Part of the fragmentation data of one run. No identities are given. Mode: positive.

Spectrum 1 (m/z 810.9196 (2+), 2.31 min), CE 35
WEAK (0-20%) at m/z 1222.588,1221.543,1166.595,1165.534,1136.530,1066.544,1065.461,995.548,994.404,801.659,793.641,792.812,788.598,787.890,728.373,727.691,723.472,680.871,611.464,538.315,456.285,439.256,308.144.
STRONG (20-100%) at m/z 1164.514,737.010,736.367,722.625,680.044,666.105.

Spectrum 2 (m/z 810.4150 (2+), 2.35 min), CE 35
WEAK (0-20%) at m/z 1222.652,1221.588,1166.594,1165.580,1164.558,1066.526,1065.519,995.482,994.451,801.644,794.200,793.450,792.810,788.491,787.877,737.422,728.511,727.604,723.453,722.649,666.485,665.850,308.213.
STRONG (20-100%) at m/z 736.566,680.459,679.795.

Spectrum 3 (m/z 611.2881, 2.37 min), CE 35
WEAK (0-20%) at m/z 594.315,593.243,578.268,562.355,438.285,437.391,436.347,435.193,370.160,369.313,368.231,367.218,366.203,365.274,349.397,337.124,236.176,197.065,196.118,195.144,174.106.
STRONG (20-100%) at m/z 579.415,450.331,449.263,448.197,399.351,398.261,397.286.

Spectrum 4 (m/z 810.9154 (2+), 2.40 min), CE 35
WEAK (0-20%) at m/z 1222.580,1221.509,1166.618,1165.556,1066.531,1065.504,995.414,994.446,801.680,793.919,793.179,788.571,787.857,727.724,722.615,680.974,671.170,666.521,665.847,626.396,538.387,456.313,439.289,308.174.
STRONG (20-100%) at m/z 1164.527,737.015,736.369,680.064.

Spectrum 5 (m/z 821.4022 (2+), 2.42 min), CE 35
WEAK (0-20%) at m/z 1141.537,1134.467,1059.530,962.468,799.564,791.571,734.006,733.375,724.832,702.554,701.822,685.112,648.244,577.297,396.237.
STRONG (20-100%) at m/z 1247.584,1246.579,1227.588,1226.477,1170.541,1169.445,1133.575,813.083,812.392,804.548,803.862,798.903,738.987,691.057,682.878,682.244,676.941,668.888,668.239,659.997,478.408.

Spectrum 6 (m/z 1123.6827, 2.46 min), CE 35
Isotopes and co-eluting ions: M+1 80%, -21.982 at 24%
WEAK (0-20%) at m/z 1095.678,1066.703,1037.568,994.608,863.452.
STRONG (20-100%) at m/z 1105.659,1065.600.

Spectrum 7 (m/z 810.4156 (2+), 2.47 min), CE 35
WEAK (0-20%) at m/z 1359.113,1222.620,1221.568,1165.616,1147.387,1067.669,1066.730,1065.521,995.542,994.439,801.793,794.037,793.182,787.849,780.238,727.759,723.093,722.366,688.734,671.706,666.933,666.036,609.231,555.335,538.263,478.207,456.252,439.368,308.173,290.231.
STRONG (20-100%) at m/z 1164.520,788.547,736.984,736.307,680.491,679.860.

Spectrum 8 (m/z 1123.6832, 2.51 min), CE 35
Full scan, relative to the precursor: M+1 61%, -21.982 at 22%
WEAK (0-20%) at m/z 1095.670,1066.656,1037.634,994.589,863.500.
STRONG (20-100%) at m/z 1105.664,1065.615.

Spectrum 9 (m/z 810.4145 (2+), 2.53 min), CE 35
WEAK (0-20%) at m/z 1222.637,1221.548,1166.605,1165.576,1164.560,1066.491,1065.485,995.471,994.475,801.649,793.516,792.815,788.078,737.465,727.669,723.147,722.382,666.079,308.267.
STRONG (20-100%) at m/z 736.606,680.508,679.871.

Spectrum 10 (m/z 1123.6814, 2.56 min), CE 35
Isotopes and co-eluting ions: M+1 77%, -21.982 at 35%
WEAK (0-20%) at m/z 1095.627,1066.518,1037.657,994.594,863.565.
STRONG (20-100%) at m/z 1105.661,1065.594.

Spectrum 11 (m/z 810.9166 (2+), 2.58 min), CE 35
WEAK (0-20%) at m/z 1223.656,1222.614,1221.517,1165.562,1164.528,1066.567,1065.510,994.445,801.736,793.596,792.821,789.046,788.095,737.465,728.037,722.593,681.001,666.693,665.940,657.399.
STRONG (20-100%) at m/z 736.576,680.083.

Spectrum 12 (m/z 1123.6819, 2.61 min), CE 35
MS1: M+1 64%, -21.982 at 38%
WEAK (0-20%) at m/z 1095.630,1066.610,1037.595,994.561,863.455.
STRONG (20-100%) at m/z 1105.659,1065.622.

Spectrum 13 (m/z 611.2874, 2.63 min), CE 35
WEAK (0-20%) at m/z 594.413,593.077,582.185,578.314,451.459,438.212,437.227,436.228,435.254,370.227,369.226,368.414,367.250,366.338,365.410,338.268,337.302,240.264,237.163,236.185,225.242,197.169,196.164,195.167,192.246.
STRONG (20-100%) at m/z 579.382,450.219,449.261,448.294,399.332,398.259,397.223.

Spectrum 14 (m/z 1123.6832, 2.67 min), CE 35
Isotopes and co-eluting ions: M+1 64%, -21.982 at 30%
WEAK (0-20%) at m/z 1095.665,1066.710,1037.656,994.595,863.477.
STRONG (20-100%) at m/z 1105.697,1065.605.

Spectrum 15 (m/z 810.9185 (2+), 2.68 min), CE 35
WEAK (0-20%) at m/z 1222.558,1221.536,1166.642,1165.508,1066.520,1065.488,995.472,994.467,801.609,793.602,792.811,780.129,728.146,727.383,723.589,722.659,681.308,671.963,666.063,538.327,439.214,421.284,308.321.
STRONG (20-100%) at m/z 1164.516,788.116,737.095,736.416,680.418,679.776.

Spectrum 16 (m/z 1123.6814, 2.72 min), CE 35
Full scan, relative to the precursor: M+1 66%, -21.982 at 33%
WEAK (0-20%) at m/z 1095.675,1066.700,1037.612,994.561,863.340.
STRONG (20-100%) at m/z 1105.660,1065.618.

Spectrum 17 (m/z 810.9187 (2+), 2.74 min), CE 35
WEAK (0-20%) at m/z 1222.623,1221.559,1166.595,1165.575,1164.542,1066.542,1065.510,995.514,994.474,801.646,794.040,793.184,789.117,788.102,737.424,728.130,723.140,722.405,666.542,665.885,538.239,308.162.
STRONG (20-100%) at m/z 736.567,680.494,679.805.

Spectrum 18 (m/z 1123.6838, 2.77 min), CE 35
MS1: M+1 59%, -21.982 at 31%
WEAK (0-20%) at m/z 1095.657,1066.605,1037.607,994.586,863.510.
STRONG (20-100%) at m/z 1105.642,1065.629.

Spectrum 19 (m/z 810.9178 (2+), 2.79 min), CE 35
WEAK (0-20%) at m/z 1223.515,1222.558,1221.577,1166.496,1165.563,1067.443,1066.518,1065.522,995.546,994.475,801.672,793.927,793.247,789.088,780.410,728.574,727.685,723.549,680.964,671.118,666.508,665.882,555.359,538.382,456.298,439.286,421.250,308.288.
STRONG (20-100%) at m/z 1164.539,788.095,737.045,736.341,722.654,680.081.

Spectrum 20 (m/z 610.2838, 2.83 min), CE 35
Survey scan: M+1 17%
WEAK (0-20%) at m/z 593.194,592.309,577.376,437.251,436.207,435.248,434.229,369.298,368.208,366.280,365.216,237.218,236.139,224.259,196.179,195.057,174.090.
STRONG (20-100%) at m/z 578.378,449.312,448.224,398.256,397.263.

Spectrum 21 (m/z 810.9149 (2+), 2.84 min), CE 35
WEAK (0-20%) at m/z 1223.950,1222.664,1221.593,1166.633,1165.564,1112.431,1066.509,1065.465,995.665,994.455,802.543,801.782,788.916,780.817,780.136,727.736,680.981,671.143,665.795,658.164,656.749,609.307,538.223,456.189,364.187,308.277.
STRONG (20-100%) at m/z 1164.527,793.374,788.096,737.150,736.412,722.611,680.042,666.530.

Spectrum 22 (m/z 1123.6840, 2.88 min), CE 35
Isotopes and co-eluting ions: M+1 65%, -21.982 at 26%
WEAK (0-20%) at m/z 1095.702,1066.635,1037.639,994.594,863.452.
STRONG (20-100%) at m/z 1105.647,1065.594.

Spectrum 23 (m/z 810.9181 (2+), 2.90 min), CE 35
WEAK (0-20%) at m/z 1222.580,1221.554,1166.554,1165.583,1164.552,1066.513,1065.473,995.481,994.431,801.723,793.614,792.896,789.024,788.106,780.318,737.439,727.790,722.661,680.900,666.960,666.033,456.273,308.182.
STRONG (20-100%) at m/z 736.584,680.057.

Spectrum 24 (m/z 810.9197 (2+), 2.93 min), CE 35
WEAK (0-20%) at m/z 1222.592,1221.529,1166.608,1165.546,1164.565,1066.526,1065.428,994.442,801.708,793.981,793.173,788.109,737.412,727.711,722.658,666.059,308.261.
STRONG (20-100%) at m/z 736.572,680.479,679.800.

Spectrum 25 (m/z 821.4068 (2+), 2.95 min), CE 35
WEAK (0-20%) at m/z 1170.484,1141.465,1134.593,1070.364,1059.502,963.483,962.372,799.089,739.975,693.659,677.790,669.602,648.578,631.706,583.441,577.374,478.417,421.299,396.352.
STRONG (20-100%) at m/z 1247.648,1246.631,1227.582,1226.520,1169.437,1133.517,813.514,812.760,804.543,739.038,733.710,725.154,702.154,691.155,682.490,676.986,668.565.

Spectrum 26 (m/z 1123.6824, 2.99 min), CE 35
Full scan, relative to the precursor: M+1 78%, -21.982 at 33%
WEAK (0-20%) at m/z 1095.633,1066.742,1037.639,994.583,863.440.
STRONG (20-100%) at m/z 1105.657,1065.603.

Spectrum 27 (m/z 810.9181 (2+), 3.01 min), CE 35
WEAK (0-20%) at m/z 1222.585,1221.574,1166.599,1165.574,1164.554,1066.521,1065.467,994.429,801.594,793.661,792.841,788.970,788.044,737.450,727.699,722.655,666.080,308.299.
STRONG (20-100%) at m/z 736.584,680.501,679.841.

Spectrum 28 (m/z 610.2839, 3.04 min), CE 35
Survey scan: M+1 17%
WEAK (0-20%) at m/z 593.200,592.265,578.298,577.326,437.226,436.229,435.425,434.232,369.194,368.220,366.258,365.247,236.148,196.171,195.098,174.111.
STRONG (20-100%) at m/z 449.226,448.241,398.229,397.223.

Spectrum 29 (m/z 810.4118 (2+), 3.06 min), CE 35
WEAK (0-20%) at m/z 1358.671,1222.598,1221.594,1166.648,1165.562,1066.510,1065.477,995.546,994.500,801.682,794.007,793.219,789.042,780.479,727.746,723.560,667.015,538.184,456.192,439.206,308.330.
STRONG (20-100%) at m/z 1164.564,788.113,737.017,736.387,722.655,680.468,679.822,666.049.

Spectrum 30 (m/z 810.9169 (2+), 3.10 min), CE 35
WEAK (0-20%) at m/z 1222.595,1221.539,1165.575,1164.551,1066.506,1065.529,995.461,994.434,801.694,793.646,792.861,789.090,788.121,737.470,727.807,722.620,666.120,308.190.
STRONG (20-100%) at m/z 736.595,680.503,679.863.

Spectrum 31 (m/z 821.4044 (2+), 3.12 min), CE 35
WEAK (0-20%) at m/z 1363.696,1070.365,803.601,730.132,726.465,724.805,693.472,673.647,601.007,577.426.
STRONG (20-100%) at m/z 1247.673,1246.597,1227.475,1226.512,1170.580,1169.439,1134.555,1133.564,813.053,812.385,804.942,804.294,799.308,790.648,739.118,733.437,702.506,690.827,682.471,676.840,668.921,668.259,660.065,648.384,478.169,396.274.

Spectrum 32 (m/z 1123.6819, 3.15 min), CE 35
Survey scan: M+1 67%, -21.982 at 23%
WEAK (0-20%) at m/z 1095.627,1066.611,1037.589,994.571,863.443.
STRONG (20-100%) at m/z 1105.673,1065.629.

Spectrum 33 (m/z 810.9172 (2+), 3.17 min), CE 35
WEAK (0-20%) at m/z 1222.598,1221.542,1166.565,1165.560,1066.492,1065.444,995.468,994.469,801.668,794.047,793.286,789.028,728.403,727.707,681.017,671.179,666.543,665.852,657.636,538.287,456.257,439.164,308.281.
STRONG (20-100%) at m/z 1164.546,788.093,737.012,736.382,722.613,680.032.

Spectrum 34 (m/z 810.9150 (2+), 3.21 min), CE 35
WEAK (0-20%) at m/z 1222.654,1221.632,1165.567,1164.531,1066.484,1065.516,995.508,994.490,801.659,794.031,793.246,788.992,788.146,780.427,737.455,728.519,727.713,722.605,666.054,456.308,308.169.
STRONG (20-100%) at m/z 736.604,680.533,679.849.

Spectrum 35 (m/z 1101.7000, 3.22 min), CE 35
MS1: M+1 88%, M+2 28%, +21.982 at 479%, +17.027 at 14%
WEAK (0-20%) at m/z 1043.397,988.471,970.479,892.373,891.474,859.294,834.444,632.424,607.348,598.438,536.248,504.257,486.330,485.293,391.367,372.187,357.287,339.278.
STRONG (20-100%) at m/z 1083.532,665.266,647.295.

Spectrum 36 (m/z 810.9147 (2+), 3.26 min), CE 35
WEAK (0-20%) at m/z 1358.641,1222.579,1221.579,1166.563,1165.574,1066.608,1065.487,995.468,994.424,802.128,801.428,793.988,793.244,789.091,780.614,727.724,680.972,671.110,666.511,665.866,555.294,538.230,456.195,439.249,421.284,308.231.
STRONG (20-100%) at m/z 1164.521,788.136,737.019,736.363,722.639,680.058.

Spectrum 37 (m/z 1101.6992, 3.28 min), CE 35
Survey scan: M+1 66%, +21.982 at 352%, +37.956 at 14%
WEAK (0-20%) at m/z 1043.898,1043.296,988.771,970.563,892.547,891.375,859.237,745.382,607.331,598.251,514.281,504.349,486.279,485.241,372.227,339.215.
STRONG (20-100%) at m/z 1083.585,665.317,647.340.

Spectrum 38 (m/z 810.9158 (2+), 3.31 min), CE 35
WEAK (0-20%) at m/z 1222.544,1221.567,1166.539,1165.501,1066.562,1065.445,995.552,994.451,801.561,793.901,793.136,788.966,788.106,737.386,728.575,727.732,723.580,666.464,665.772,308.243.
STRONG (20-100%) at m/z 1164.529,736.564,722.636,680.529,679.855.

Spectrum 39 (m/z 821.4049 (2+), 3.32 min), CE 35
WEAK (0-20%) at m/z 1364.604,1363.662,1227.547,1141.236,1134.649,1070.495,962.567,813.636,799.556,747.411,739.469,726.388,725.327,702.450,701.786,690.666,677.472,673.719,648.403,577.466,478.340,396.276.
STRONG (20-100%) at m/z 1247.694,1246.660,1226.583,1170.651,1169.525,1133.564,812.713,804.217,798.897,738.792,733.701,682.513,676.864,668.502.

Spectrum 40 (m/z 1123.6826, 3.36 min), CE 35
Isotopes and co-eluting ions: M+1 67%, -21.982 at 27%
WEAK (0-20%) at m/z 1095.621,1066.689,1037.608,994.556,863.447.
STRONG (20-100%) at m/z 1105.649,1065.609.

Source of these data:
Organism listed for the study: Eucommia ulmoides
MS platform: LTQ-FT (Thermo Fisher Scientific)
Run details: tissue: leaf; organism: Eucommia ulmoides; isolate: KDRI2022_SE33_EU0001
Data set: Eucommia ulmoides leaf metabolite analysis
